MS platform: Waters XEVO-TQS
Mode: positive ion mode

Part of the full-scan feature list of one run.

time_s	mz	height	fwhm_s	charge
339	584.789	5.5e6	25	-
459	517.962	5.3e6	70	-
462	519.882	5.4e6	25	-
465	711.462	5.4e6	22	-
468	628.123	5.5e6	25	-
481	607.832	5.1e6	25	-
494	650.462	5.3e6	35	-
500	628.123	5.4e6	51	-
506	535.373	5.3e6	41	-
516	303.644	5.4e6	35	-
525	491.077	5.3e6	22	-
525	651.998	5.0e6	16	-
528	842.035	4.5e6	16	-
531	540.750	5.5e6	22	-
531	474.050	5.2e6	32	-
531	798.831	5.2e6	13	-
535	445.629	4.7e6	32	-
538	755.306	5.2e6	22	-
541	606.296	5.1e6	19	-
547	754.858	5.0e6	22	-
